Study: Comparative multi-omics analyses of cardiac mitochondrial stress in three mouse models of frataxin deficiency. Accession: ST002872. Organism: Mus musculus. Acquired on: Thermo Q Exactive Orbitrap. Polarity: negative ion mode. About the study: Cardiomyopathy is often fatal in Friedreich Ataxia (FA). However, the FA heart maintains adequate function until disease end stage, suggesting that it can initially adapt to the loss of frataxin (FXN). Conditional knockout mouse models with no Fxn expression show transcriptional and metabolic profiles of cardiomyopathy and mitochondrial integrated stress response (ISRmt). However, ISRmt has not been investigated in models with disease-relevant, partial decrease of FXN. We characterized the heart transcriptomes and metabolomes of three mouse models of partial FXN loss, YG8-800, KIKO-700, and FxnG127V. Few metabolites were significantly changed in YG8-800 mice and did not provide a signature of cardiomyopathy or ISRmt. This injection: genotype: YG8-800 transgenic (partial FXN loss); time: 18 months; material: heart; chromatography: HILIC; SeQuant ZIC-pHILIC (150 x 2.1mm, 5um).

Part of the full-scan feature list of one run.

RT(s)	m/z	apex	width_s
131	323.222	2.9e4	12
131	261.134	2.8e4	23
131	285.134	2.3e4	10
131	230.035	2.3e4	6
132	347.199	1.6e5	11
132	149.988	8.2e4	17
132	109.000	5.6e4	46
132	193.087	4.4e4	9
132	211.170	3.5e4	9
132	241.108	3.2e4	6
132	243.124	2.6e4	34
132	177.031	2.1e4	46
134	241.181	2.5e5	11
134	351.218	2.3e5	12
134	239.165	2.0e5	11
134	353.233	1.3e5	15
134	289.057	9.5e4	9
134	279.196	8.8e4	13
134	319.140	6.3e4	7
134	247.119	4.7e4	9
134	269.140	4.6e4	19
134	345.210	4.1e4	9
134	231.160	4.0e4	10
134	321.207	2.8e4	14
134	167.071	2.2e4	16
135	274.112	8.2e4	9
135	333.206	7.4e4	14
135	393.226	7.1e4	13
135	369.181	7.0e4	10
135	251.165	5.8e4	12
135	261.007	5.1e4	7
135	286.130	5.0e4	7
135	149.061	4.8e4	11
135	243.160	4.6e4	13
135	473.260	4.0e4	9
135	281.176	4.0e4	15
135	517.286	3.4e4	7
135	195.103	3.0e4	18
135	477.270	2.9e4	6
135	162.056	2.6e4	41
135	275.150	2.2e4	12
136	197.155	2.1e5	10
136	271.082	9.9e4	9
136	249.149	9.1e4	12
136	237.150	5.2e4	19
136	457.183	4.4e4	11
136	213.124	2.9e4	20
136	219.175	2.5e4	44
136	267.160	2.1e4	15
137	201.150	1.2e5	10
137	195.139	6.8e4	19
137	297.207	6.4e4	14
137	429.234	4.6e4	11
137	225.150	3.2e4	18
137	142.998	2.6e4	20
137	164.072	2.4e4	44
138	185.155	2.3e5	10
138	255.010	2.1e5	7
138	171.103	2.0e5	9
138	183.139	9.7e4	10
138	215.165	7.5e4	14
138	288.956	6.9e4	7
138	315.974	6.4e4	7
138	169.834	5.6e4	16
138	252.080	4.3e4	25
138	239.092	4.1e4	20
138	167.837	4.1e4	28
138	469.183	4.0e4	10
138	371.244	3.2e4	11
138	171.832	2.8e4	7
138	163.015	2.8e4	348
138	194.988	2.7e4	11
138	152.996	2.6e4	31
138	271.046	2.2e4	7
138	208.054	2.2e4	31
140	295.191	8.6e4	14
140	227.165	7.1e4	11
140	229.144	5.9e4	20
140	109.000	5.7e4	14
140	313.202	5.1e4	26
140	323.186	4.0e4	24
140	193.123	3.2e4	5
140	401.254	2.3e4	9
141	331.140	3.5e4	20
141	167.144	3.3e4	9
141	244.986	2.1e4	10
142	357.228	3.8e4	21
142	181.123	3.4e4	8
142	385.208	3.2e4	8
142	349.202	2.8e4	14
142	272.097	2.5e4	20
143	187.134	2.4e5	9
143	213.150	1.8e5	14
143	253.181	4.9e4	14
143	225.008	4.8e4	9
143	168.066	2.7e4	40
143	199.109	2.7e4	10
143	349.215	2.3e4	12
143	145.077	2.3e4	8
145	325.202	2.9e5	15
145	285.207	2.3e5	14
145	283.191	1.6e5	21
145	273.029	1.4e5	9
145	179.065	8.1e4	9
145	303.156	3.7e4	8
145	182.989	3.6e4	13
145	245.103	3.2e4	10
145	229.062	3.0e4	42
145	399.239	2.8e4	9
146	209.118	1.4e5	10
146	227.041	4.1e4	8
146	260.096	2.8e4	9
146	181.051	2.6e4	32
147	169.123	2.1e5	10
147	253.145	1.0e5	12
147	243.196	6.7e4	13
147	109.001	5.3e4	14
147	316.086	5.0e4	8
147	299.186	3.8e4	15
147	113.055	2.4e4	120
147	191.021	2.1e4	27
149	215.129	2.7e5	9
149	306.207	3.4e4	24
149	165.067	2.3e4	281
149	324.145	2.3e4	8
149	389.219	2.1e4	12
150	249.032	9.4e4	8
150	169.087	8.9e4	13
150	201.077	8.7e4	15
150	167.108	6.7e4	9
150	321.044	6.4e4	12
150	176.035	2.5e4	208
151	279.145	1.2e5	8
151	185.093	6.7e4	9
151	217.144	5.1e4	10
151	277.129	3.2e4	8
151	223.134	2.5e4	14
151	180.030	2.3e4	276
153	203.129	8.1e4	8
153	250.112	3.2e4	8
153	385.223	2.3e4	22
154	173.118	2.9e5	8
154	287.223	1.2e5	15
154	405.231	4.6e4	15
154	269.176	3.1e4	29
154	167.020	2.9e4	18
154	320.171	2.3e4	6
155	385.162	2.9e5	10
155	331.249	8.6e4	14
155	183.102	5.7e4	13
155	357.265	5.5e4	17
155	355.249	3.0e4	31
155	395.243	2.5e4	39
158	155.108	1.2e5	13
158	195.066	3.9e4	9
159	246.992	1.1e5	9
159	298.042	3.6e4	6
159	191.108	2.7e4	24
159	270.207	2.4e4	10
159	244.065	2.3e4	5
160	221.082	3.1e4	8
160	122.061	2.9e4	9
160	177.031	2.3e4	73
160	354.237	2.2e4	17
161	187.007	8.0e4	8
161	307.140	4.5e4	8
161	183.004	3.8e4	6
161	123.045	2.3e4	77
163	177.092	3.7e4	14
163	180.926	2.5e4	38
163	166.026	2.4e4	59
164	98.967	4.6e4	59
164	217.108	4.5e4	14
164	329.190	3.9e4	12
164	265.129	2.7e4	6
164	136.077	2.5e4	8
164	125.900	2.2e4	26
164	119.039	2.2e4	23
165	242.007	2.6e5	9
165	213.026	2.6e5	8
165	179.011	1.1e5	8
165	211.036	3.5e4	322
165	150.002	3.2e4	25
165	171.077	2.7e4	26
167	202.054	1.6e5	6
167	153.019	1.3e5	10
167	497.167	6.0e4	15
167	249.077	3.7e4	19
167	107.025	3.1e4	51
167	395.007	2.9e4	8
168	138.020	2.9e5	14
168	276.091	9.5e4	9
168	229.108	4.7e4	15
168	181.087	2.6e4	32
168	208.061	2.3e4	6
169	141.092	2.3e5	10
169	355.089	9.8e4	13
169	189.113	7.5e4	15
169	215.165	4.9e4	13
169	271.155	3.8e4	15
